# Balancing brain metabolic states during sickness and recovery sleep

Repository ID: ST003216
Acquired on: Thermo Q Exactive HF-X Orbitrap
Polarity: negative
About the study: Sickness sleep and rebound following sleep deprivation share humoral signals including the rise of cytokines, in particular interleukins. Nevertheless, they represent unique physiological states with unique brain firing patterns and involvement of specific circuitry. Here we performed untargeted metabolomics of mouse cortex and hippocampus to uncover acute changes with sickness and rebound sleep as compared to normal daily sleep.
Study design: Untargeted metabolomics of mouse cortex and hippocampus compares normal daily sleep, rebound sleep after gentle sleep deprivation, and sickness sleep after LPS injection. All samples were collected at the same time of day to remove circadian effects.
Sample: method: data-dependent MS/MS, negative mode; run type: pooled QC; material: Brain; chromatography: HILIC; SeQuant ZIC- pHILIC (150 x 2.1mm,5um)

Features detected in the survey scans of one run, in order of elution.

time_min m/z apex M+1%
6.92 153.868 1.6e6 -
6.95 115.076 4.4e6 -
6.95 101.061 4.2e6 -
6.95 243.062 2.0e6 13
6.95 136.878 5.4e5 -
6.97 99.009 5.7e5 -
6.99 246.057 5.3e6 7
6.99 92.928 9.3e5 -
6.99 76.970 8.6e5 -
6.99 155.865 8.6e5 -
6.99 167.837 6.6e5 -
6.99 78.959 4.7e5 -
7.01 228.993 4.5e6 -
7.01 87.045 3.3e6 -
7.01 73.029 2.0e6 -
7.01 181.029 1.5e6 -
7.01 330.919 6.8e5 27
7.01 312.908 6.1e5 -
7.01 258.921 4.8e5 -
7.02 115.076 4.5e6 -
7.02 101.061 4.2e6 -
7.02 196.065 2.5e6 -
7.02 189.004 5.8e5 -
7.02 136.905 5.1e5 -
7.02 198.809 5.0e5 -
7.03 174.957 1.6e6 -
7.03 96.977 9.4e5 -
7.03 169.833 6.3e5 -
7.03 197.808 4.8e5 -
7.05 84.009 1.5e6 -
7.05 112.988 6.5e5 -
7.05 96.971 4.7e5 -
7.06 208.934 1.4e6 -
7.06 294.993 1.2e6 -
7.06 200.806 7.2e5 -
7.07 208.986 5.7e6 7
7.07 317.099 2.8e6 14
7.07 111.009 1.8e6 -
7.07 173.009 1.6e6 8
7.07 134.908 8.2e5 -
